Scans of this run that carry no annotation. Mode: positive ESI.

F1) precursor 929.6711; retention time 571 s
117.0891:16 175.1325:23 233.1755:12 291.2197:13 397.3722:11 505.3310:11 619.4029:13 679.4561:11 925.2867:13 929.6600:100

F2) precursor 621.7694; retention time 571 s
81.0321:14 117.0894:14 175.1333:13 186.1164:13 190.9012:11 255.1586:11 331.2197:11 618.3929:12 619.3678:100 619.4341:31

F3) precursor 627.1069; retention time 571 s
81.0315:45 117.0902:100 177.1127:65 186.1231:77 190.9003:68 215.1429:85 313.2057:32 410.2718:28 564.3809:28 603.4073:34

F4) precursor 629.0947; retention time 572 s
157.1008:5 175.1360:7 186.1223:8 190.9013:6 191.8999:5 215.1465:7 273.1829:6 331.2346:6 625.4144:5 629.0998:100

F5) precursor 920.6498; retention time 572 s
117.0919:100 175.1307:29 186.1275:26 233.1772:20 247.9326:23 273.1872:27 677.9725:40 789.9879:38 916.6198:33 917.1216:26

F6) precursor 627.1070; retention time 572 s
81.0318:35 99.0780:55 117.0909:36 190.9025:100 215.1418:61 233.1788:45 244.1690:38 447.2976:45 560.8556:33 621.4149:45

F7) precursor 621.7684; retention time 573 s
81.0322:13 117.0899:26 186.1226:17 215.1494:17 228.8182:12 233.1741:17 247.8314:15 273.1933:12 619.3654:100 619.4376:26

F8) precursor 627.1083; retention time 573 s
81.0316:49 101.0946:42 117.0910:50 186.1251:100 190.9093:36 228.8165:63 273.1913:58 286.8624:52 505.3345:39 525.3560:36

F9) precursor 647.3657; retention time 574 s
123.0366:2 215.1608:3 337.0517:2 337.1043:100 338.1103:6 345.1610:2 389.2517:3 611.4398:2 645.4959:3 647.3695:29

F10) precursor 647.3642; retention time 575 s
115.0775:2 190.9042:3 267.1667:2 306.8244:2 337.1053:100 338.1123:9 644.9495:3 645.4311:2 645.4687:3 647.3669:24

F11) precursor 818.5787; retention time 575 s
99.0820:47 157.1235:59 797.5421:45 798.0526:41 798.5389:44 814.5399:100 815.0306:44 815.5604:97 816.0424:85 818.5689:90

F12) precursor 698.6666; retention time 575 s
175.1313:11 264.2714:15 265.2478:13 282.2784:29 283.2829:14 300.2873:24 337.1007:11 680.6476:24 681.6546:14 698.6697:100

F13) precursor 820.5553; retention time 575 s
87.0427:5 99.0794:9 117.0898:7 157.1240:10 215.1605:5 235.1626:5 798.0648:6 818.0728:24 818.5791:26 820.5552:100

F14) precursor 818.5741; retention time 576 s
99.0788:26 157.1224:34 337.1049:40 797.5504:33 814.5353:75 815.0356:39 815.5585:100 816.0552:51 816.5685:32 818.5844:38

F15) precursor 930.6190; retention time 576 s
87.0442:8 203.1261:4 337.1052:4 880.9448:4 907.6106:5 908.1210:6 908.6155:4 928.1483:28 928.6420:36 930.6271:100

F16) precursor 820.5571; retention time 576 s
117.0884:8 206.1390:9 235.1642:9 337.1131:4 351.2312:5 797.5575:11 798.0571:10 818.0813:24 818.5786:21 820.5566:100

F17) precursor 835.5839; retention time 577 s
117.0907:31 157.1199:20 175.1321:22 409.2708:17 438.2935:15 447.2875:18 496.3288:26 782.8587:24 833.1193:15 835.5775:100

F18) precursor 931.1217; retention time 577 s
87.0435:7 337.1055:3 880.2559:3 880.6198:3 907.6174:13 908.1108:6 928.1427:20 928.6501:24 929.1596:18 931.1235:100

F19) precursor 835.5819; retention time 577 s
157.1228:11 244.1614:10 337.1068:17 467.3086:10 641.9372:11 795.5393:11 832.5492:10 833.1104:10 833.6020:20 835.5762:100

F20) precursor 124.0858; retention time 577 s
83.0601:10 106.0726:3 108.0531:3 124.0868:100

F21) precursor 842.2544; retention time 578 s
337.1064:36 338.1048:10 612.4230:16 679.4689:10 783.1993:9 783.8640:12 839.9272:12 840.2630:27 840.6040:27 842.2513:100

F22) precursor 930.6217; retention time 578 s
87.0451:9 117.0902:3 145.0877:3 203.1283:5 907.6117:10 908.1279:4 908.6205:3 928.1448:33 928.6463:33 930.6205:100

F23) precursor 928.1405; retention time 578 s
87.0440:52 255.1626:9 337.1078:10 907.6300:38 908.1166:44 908.6203:18 909.1313:10 925.6581:19 926.1547:13 928.1426:100

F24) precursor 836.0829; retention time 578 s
117.0903:14 157.1228:12 175.1338:15 337.0978:17 389.2512:16 409.2717:20 782.8589:14 833.0993:21 833.6189:19 836.0812:100

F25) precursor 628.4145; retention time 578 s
81.0330:10 87.0449:19 186.1221:13 190.9019:13 247.8297:11 365.1363:12 447.2923:8 625.4115:14 626.4456:16 628.4106:100

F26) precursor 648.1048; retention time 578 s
81.0297:3 99.0801:3 117.0930:5 228.8197:3 337.1052:100 338.1086:10 365.1340:3 646.4352:3 646.5057:4 648.1084:24

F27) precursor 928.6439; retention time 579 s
87.0428:53 203.1296:13 287.1829:10 341.1913:11 907.6220:49 908.1216:21 908.6214:15 909.6339:10 926.6565:12 928.6421:100

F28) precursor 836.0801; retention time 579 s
117.0908:18 337.1053:24 409.2668:16 447.2937:12 467.3100:15 554.3714:12 783.5522:10 833.1109:22 833.6283:12 836.0821:100

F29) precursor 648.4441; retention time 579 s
81.0320:3 117.0904:4 186.1255:3 233.1758:4 264.2730:3 267.1873:3 337.1053:100 338.1057:12 646.4229:6 648.4431:34

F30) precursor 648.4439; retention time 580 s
81.0337:4 186.1236:6 234.1868:3 244.1653:3 337.1046:100 338.1112:16 339.1143:3 646.4238:5 646.9163:3 648.4432:58

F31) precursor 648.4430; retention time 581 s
215.1438:3 244.1650:4 247.8309:4 337.0462:3 337.1053:100 338.1070:19 339.1042:3 646.4354:4 646.9212:4 648.4429:56

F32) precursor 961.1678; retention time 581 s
117.0903:5 957.1661:5 957.6502:8 958.1904:25 958.3284:5 958.6890:20 959.1839:10 959.2964:6 959.6517:18 961.1692:100

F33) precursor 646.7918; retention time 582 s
175.1376:9 186.1235:8 233.1773:8 244.1656:7 248.1647:6 305.8676:15 337.0534:9 337.1048:100 338.1104:6 545.3585:7

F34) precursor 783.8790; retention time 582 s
87.0439:26 99.0819:8 117.0924:15 177.1221:8 382.2773:7 781.1989:14 781.5384:31 781.8841:26 782.2296:27 783.8740:100

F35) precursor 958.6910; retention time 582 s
87.0418:26 117.0907:25 233.1774:23 465.3396:21 793.5210:29 873.0744:21 954.1259:23 956.7021:34 957.1830:67 958.6945:100

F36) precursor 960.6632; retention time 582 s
117.0928:6 175.1297:2 337.1011:2 679.4788:3 957.1707:2 957.6697:6 957.9862:4 958.1904:17 958.6928:15 960.6675:100

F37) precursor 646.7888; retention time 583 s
81.0312:9 117.0899:18 175.1365:5 186.1222:9 247.8340:8 267.1786:5 305.8645:5 337.1028:100 338.1129:9 644.4550:6

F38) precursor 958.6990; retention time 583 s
117.0918:100 137.1075:41 157.1005:48 337.1039:54 679.4717:43 793.4798:45 955.7115:57 956.0260:51 957.0988:43 957.1783:59

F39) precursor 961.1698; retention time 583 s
157.1233:3 175.1326:3 337.0999:4 957.6688:5 957.7665:2 958.1855:14 958.6916:15 959.1909:9 959.6650:10 961.1695:100

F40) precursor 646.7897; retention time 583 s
81.0217:5 117.0890:6 175.1293:4 186.1248:8 233.1744:8 244.1646:6 247.8327:8 331.2022:5 337.1048:100 505.3307:8

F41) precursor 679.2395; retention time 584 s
262.2512:2 280.2584:2 337.1061:38 338.1084:8 365.1353:100 366.1402:17 511.2897:2 664.6254:5 676.4590:3 677.4058:13

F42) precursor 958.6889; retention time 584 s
87.0438:16 117.0902:26 175.1321:26 337.1006:24 371.2339:13 873.0821:19 911.6019:13 956.1992:18 956.9881:15 958.6941:100

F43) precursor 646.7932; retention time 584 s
81.0322:9 99.0834:8 117.0915:11 175.1366:6 186.1255:14 215.1465:10 247.8279:6 267.1778:8 337.1063:100 646.7953:8

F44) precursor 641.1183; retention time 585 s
81.0310:69 117.0915:100 175.1337:47 247.8325:41 273.1864:61 505.3346:40 563.3665:37 637.4265:36 638.1020:32 638.4337:58

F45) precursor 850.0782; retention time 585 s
117.0916:7 142.9389:7 249.1696:7 805.5223:8 828.0626:7 846.5967:9 847.1040:30 847.5919:22 848.1108:16 850.0776:100

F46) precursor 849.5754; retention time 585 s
87.0423:10 157.1213:8 175.1306:5 313.2000:5 787.2857:5 845.5688:4 846.7244:5 847.0915:27 847.6019:33 849.5760:100

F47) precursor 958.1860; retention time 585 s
99.0811:16 117.0920:23 175.1337:35 233.1744:22 291.2046:16 337.1011:19 389.2538:17 679.4675:17 955.6871:18 958.1814:100

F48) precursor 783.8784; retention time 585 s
101.0949:13 175.1344:12 325.2222:9 331.2238:9 737.5109:13 781.1969:15 781.5355:23 781.8887:27 782.2123:20 783.8724:100

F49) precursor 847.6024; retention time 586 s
659.4309:20 826.5771:33 827.0692:32 827.5663:25 843.5609:100 844.0656:80 844.5785:67 845.0846:74 845.6054:24 847.6008:88

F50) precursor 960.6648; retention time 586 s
87.0452:4 117.0879:6 175.1306:5 936.6389:4 957.1775:11 957.6649:19 958.1797:22 958.5327:3 958.6812:21 960.6649:100

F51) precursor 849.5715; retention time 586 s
81.0320:6 99.0820:6 157.1243:7 797.5503:8 826.5573:11 845.5899:10 847.0930:24 847.5958:35 847.6783:9 849.5785:100

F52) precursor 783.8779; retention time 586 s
87.0436:6 287.1963:6 438.2906:8 496.3372:6 781.1978:19 781.5262:7 781.5620:12 781.8893:23 782.2211:10 783.8729:100

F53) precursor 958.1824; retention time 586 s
87.0431:73 145.0910:32 203.1273:25 337.1045:41 872.5737:19 911.6319:24 936.6371:27 937.1301:26 955.7574:29 958.1824:100

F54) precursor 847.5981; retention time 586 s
337.1129:41 826.5709:55 827.0823:34 843.2566:34 843.5565:100 844.0593:95 844.5693:96 845.0576:62 845.5828:50 847.6019:70

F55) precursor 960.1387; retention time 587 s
87.0446:8 175.1319:4 337.1079:5 937.1385:6 937.6358:5 956.7133:4 957.1615:27 957.6622:30 958.1837:36 960.1409:100

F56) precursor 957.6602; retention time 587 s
87.0442:86 117.0931:19 563.3914:19 904.2789:19 936.6259:40 937.1381:44 937.6241:28 955.1808:23 955.6731:24 957.6637:100

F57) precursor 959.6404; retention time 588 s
87.0428:14 117.0905:3 936.6311:4 937.1390:7 937.6343:5 955.6925:5 956.2009:4 957.1654:38 957.6622:34 959.6413:100

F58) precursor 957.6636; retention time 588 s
87.0448:44 117.0926:13 679.4543:15 873.0883:20 936.6426:35 937.1312:32 937.6359:18 938.1619:13 954.6843:15 957.6644:100

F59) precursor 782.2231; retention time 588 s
99.0812:35 115.0746:27 117.0909:34 175.1332:29 496.3351:33 778.5170:29 779.5181:29 779.5446:29 780.5413:31 782.2203:100

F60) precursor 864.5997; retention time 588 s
117.0936:14 580.4019:8 581.4130:8 860.5833:26 860.9105:28 861.2440:10 861.6031:13 862.1262:17 862.6185:16 864.6020:100

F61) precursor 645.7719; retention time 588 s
87.0439:36 117.0922:55 186.1258:31 233.1740:30 247.8263:20 305.8732:20 337.1035:100 467.8120:22 496.3385:25 563.3735:23

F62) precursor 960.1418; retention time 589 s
87.0445:5 936.6375:7 937.1449:4 955.6959:2 956.2184:2 957.1642:23 957.6669:35 958.0056:4 958.1728:27 960.1422:100

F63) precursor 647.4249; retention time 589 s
81.0339:4 87.0436:4 117.0918:4 157.1209:3 175.1290:3 244.1691:3 337.1041:100 338.1071:10 645.7678:4 647.4302:50

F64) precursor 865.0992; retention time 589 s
255.2304:13 365.1303:9 860.5807:9 860.9199:19 861.2474:12 861.5896:9 862.1233:12 862.6329:17 863.5794:24 865.1083:100

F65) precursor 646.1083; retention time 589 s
87.0452:24 117.0921:27 157.1012:10 175.1340:12 186.1237:12 215.1445:9 267.1744:9 286.8703:9 337.1045:100 338.1045:10

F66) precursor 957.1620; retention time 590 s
87.0436:56 115.0741:10 341.1983:11 936.6349:33 937.1401:44 937.6353:20 954.1317:8 954.6782:10 955.1913:16 957.1676:100

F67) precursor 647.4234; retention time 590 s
81.0305:4 87.0460:6 200.1241:3 273.1894:5 305.8701:3 337.1062:100 338.1087:4 385.2351:2 645.7892:3 647.4281:49

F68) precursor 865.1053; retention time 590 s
157.1223:14 860.5893:11 860.9127:16 861.2552:19 861.5839:15 862.1197:14 862.6163:15 863.1275:16 863.5842:10 865.1004:100

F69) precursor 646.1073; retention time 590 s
81.0338:11 87.0422:20 117.0929:19 186.1239:11 215.1230:11 244.1696:18 313.2036:12 337.1045:100 429.2849:9 632.4312:10

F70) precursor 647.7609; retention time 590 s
81.0297:4 87.0437:9 117.0909:3 186.1255:4 247.8306:6 258.1660:4 337.1061:100 338.1093:7 646.1169:3 647.7612:41

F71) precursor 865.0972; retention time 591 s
87.0418:13 365.1388:15 860.9125:24 861.2524:43 861.9243:13 862.1226:17 862.6230:32 863.1202:20 863.5927:33 865.1077:100

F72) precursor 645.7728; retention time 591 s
81.0310:22 87.0426:50 88.0484:17 203.1261:20 215.1445:18 258.1641:31 337.1083:100 487.3146:18 632.1001:17 632.4247:15

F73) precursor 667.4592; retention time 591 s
117.0900:10 264.2693:20 273.1952:14 300.2893:16 336.9754:10 337.0997:13 338.1035:9 665.3500:9 665.9567:25 667.4539:100

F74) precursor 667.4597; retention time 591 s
87.0430:20 117.0905:26 282.2841:15 371.2390:11 647.6473:22 664.4578:17 665.3565:18 665.8098:20 665.9574:22 667.4584:100

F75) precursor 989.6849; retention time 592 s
117.0920:24 337.0991:24 901.5806:25 959.6479:26 960.1565:45 986.2036:19 986.6940:21 987.2103:41 987.6989:35 989.6840:100

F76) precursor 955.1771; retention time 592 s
81.0303:17 87.0447:100 117.0925:17 175.1335:16 591.3751:14 907.6288:16 908.1080:15 936.6512:15 937.1479:35 937.6483:26

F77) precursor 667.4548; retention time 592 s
87.0437:10 117.0933:6 175.1379:5 235.1684:6 247.8298:5 267.1787:7 273.1844:9 438.2881:6 665.4711:10 667.4598:100

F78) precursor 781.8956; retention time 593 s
87.0427:58 115.0785:48 409.2686:52 438.2929:69 467.3215:50 496.3287:47 505.3309:50 679.4653:100 779.5300:73 780.2394:48

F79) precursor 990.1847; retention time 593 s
81.0351:9 337.0984:9 959.6395:12 960.1341:14 986.1922:9 986.6788:10 987.2042:20 987.6268:13 988.6614:43 990.1913:100

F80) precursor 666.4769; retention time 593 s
117.0900:70 175.1349:100 244.1589:48 267.1747:64 365.1364:54 495.3267:49 624.9989:59 652.6052:56 663.4639:88 664.4742:61

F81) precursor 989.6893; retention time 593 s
337.1104:10 389.2477:9 795.5389:7 864.7815:8 901.6068:8 986.1606:16 986.6843:11 987.1918:23 987.7195:15 989.6888:100

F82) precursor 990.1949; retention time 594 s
365.1345:7 864.6166:5 884.4222:5 966.1637:5 986.6805:7 987.1976:17 987.6956:18 988.2136:12 988.6678:46 990.1834:100

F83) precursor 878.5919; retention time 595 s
856.0978:18 874.0905:15 874.5219:13 874.6721:19 875.5982:15 875.6409:13 875.6747:16 876.1196:22 876.6083:29 878.5943:100

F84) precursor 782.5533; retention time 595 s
87.0444:48 117.0920:51 438.2846:50 447.3015:67 525.8452:54 621.4134:49 777.5141:48 778.4993:61 780.5089:100 782.5496:60

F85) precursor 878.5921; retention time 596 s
337.1053:14 595.2781:23 855.5776:13 856.0894:11 874.5984:25 875.2944:10 875.5861:13 876.1149:30 876.6197:41 878.5948:100

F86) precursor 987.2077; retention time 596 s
117.0918:24 291.2140:18 337.1005:18 371.2452:21 802.5336:18 879.5910:17 902.6097:30 983.7134:21 985.2485:32 987.2041:100

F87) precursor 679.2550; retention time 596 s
337.1042:48 338.1127:9 365.1363:100 366.1381:18 395.0375:2 631.4036:3 675.9419:3 676.4525:3 677.4086:19 677.4874:2

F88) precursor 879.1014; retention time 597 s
157.1243:8 175.1333:8 595.2847:7 875.5931:11 875.6619:7 876.1176:37 876.6231:26 876.6998:10 877.1141:17 879.1016:100

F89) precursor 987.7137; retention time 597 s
87.0440:43 117.0885:49 337.0919:29 603.4210:29 901.6193:28 902.6122:36 965.6558:53 983.7129:36 986.1923:84 987.7056:100

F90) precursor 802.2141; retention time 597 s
87.0450:13 267.1806:16 539.3583:14 655.8657:13 667.7990:25 765.4986:15 784.2128:16 800.0425:14 800.5592:36 802.2085:100

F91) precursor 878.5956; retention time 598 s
157.1233:6 337.1083:5 855.6017:6 856.0842:9 856.5970:6 874.6056:7 875.6406:5 876.1203:31 876.6186:42 878.5983:100

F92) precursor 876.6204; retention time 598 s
533.2562:31 534.2584:35 593.2747:56 594.2807:100 595.2839:29 872.5767:85 873.0834:33 873.5786:74 874.5873:24 876.6153:24

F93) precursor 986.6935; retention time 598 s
87.0450:63 186.1232:36 313.2007:27 337.1107:26 902.0999:23 965.6271:37 966.1663:38 966.6548:28 984.7182:25 986.6948:100

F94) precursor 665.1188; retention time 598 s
81.0305:82 117.0924:77 175.1347:100 186.1275:53 215.1472:72 244.1710:76 247.8317:97 286.8642:44 307.7044:43 389.2471:81

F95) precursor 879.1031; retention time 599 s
157.1243:15 554.3740:9 855.6146:7 856.0788:8 856.5939:8 875.5724:9 876.1115:38 876.6254:35 877.1190:15 879.0967:100

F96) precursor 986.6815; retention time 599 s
87.0438:99 117.0902:25 337.1039:36 621.4256:28 965.6447:52 966.1761:33 966.6522:32 984.2009:29 984.7186:30 986.6884:100

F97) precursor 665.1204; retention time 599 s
81.0305:71 87.0447:90 117.0912:100 175.1330:78 186.1200:71 244.1671:52 267.1765:55 302.2074:57 663.4592:62 665.1201:69

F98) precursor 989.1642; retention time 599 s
81.0318:4 87.0453:10 965.6542:6 966.1517:6 966.6715:4 984.7086:3 986.1821:29 986.6885:35 987.2064:29 989.1675:100

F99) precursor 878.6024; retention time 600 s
87.0471:5 157.1212:8 158.9668:5 371.2447:6 856.0944:9 874.5963:11 875.5941:5 876.1243:17 876.6282:18 878.5961:100

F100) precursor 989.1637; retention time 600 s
87.0434:5 203.1319:3 337.1080:4 965.6589:6 966.1520:5 966.6680:6 986.1824:30 986.6878:39 987.1939:27 989.1663:100

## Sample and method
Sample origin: Homo sapiens
Acquired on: maXis
Run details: material: feces
Study: Danone fermentation study
Keywords: fecal, fermentation, fermented foods
